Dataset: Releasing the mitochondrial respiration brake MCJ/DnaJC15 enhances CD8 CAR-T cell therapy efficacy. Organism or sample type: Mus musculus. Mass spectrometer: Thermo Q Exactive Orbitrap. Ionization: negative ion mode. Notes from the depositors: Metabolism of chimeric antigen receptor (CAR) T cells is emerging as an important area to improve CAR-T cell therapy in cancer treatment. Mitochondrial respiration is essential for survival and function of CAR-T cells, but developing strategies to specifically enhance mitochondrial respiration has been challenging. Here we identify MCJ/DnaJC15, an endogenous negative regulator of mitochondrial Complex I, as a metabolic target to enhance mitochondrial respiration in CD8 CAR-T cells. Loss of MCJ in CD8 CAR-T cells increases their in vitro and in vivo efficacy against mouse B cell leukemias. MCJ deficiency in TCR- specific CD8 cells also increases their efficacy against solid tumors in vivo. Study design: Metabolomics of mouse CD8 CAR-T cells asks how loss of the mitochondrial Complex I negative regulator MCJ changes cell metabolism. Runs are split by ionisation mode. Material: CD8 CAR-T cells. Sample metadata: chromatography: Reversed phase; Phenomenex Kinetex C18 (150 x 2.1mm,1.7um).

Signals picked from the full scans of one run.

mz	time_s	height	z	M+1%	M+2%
299.223	145	6.6e4	-	-	-
240.059	145	6.0e4	-	-	-
438.253	145	5.8e4	-	-	-
213.186	145	3.0e5	-	-	-
145.087	145	7.3e4	-	-	-
452.295	145	7.2e4	-	-	-
421.236	146	8.9e4	-	-	-
267.144	146	8.9e4	-	-	-
385.260	146	4.9e5	1	25	-
295.228	146	2.9e5	-	-	-
545.406	146	9.4e4	-	-	-
79.030	146	8.2e4	-	-	-
263.165	146	7.8e4	-	-	-
84.951	146	1.4e5	-	-	-
313.143	146	1.3e5	-	-	-
145.051	146	1.1e5	-	-	-
217.108	146	9.7e4	-	-	-
743.139	146	8.6e4	-	-	-
247.134	146	8.4e4	-	-	-
419.320	146	7.2e4	-	-	-
239.067	146	6.9e4	-	-	-
147.066	146	6.7e4	-	-	-
389.331	147	2.3e5	-	-	-
344.170	147	1.6e5	-	-	-
375.315	147	1.0e5	-	-	-
213.150	147	8.1e4	-	-	-
131.035	147	7.4e4	-	-	-
403.358	147	3.5e5	-	-	-
375.309	147	2.3e5	-	-	-
292.203	147	1.1e5	-	-	-
99.045	147	9.4e4	-	-	-
151.040	147	9.3e4	-	-	-
214.189	147	8.9e4	-	-	-
83.025	147	8.7e4	-	-	-
114.949	147	8.3e4	-	-	-
398.258	147	7.8e4	-	-	-
245.103	147	7.3e4	-	-	-
547.422	147	6.4e4	-	-	-
277.166	147	4.1e5	-	-	-
342.173	147	2.6e5	-	-	-
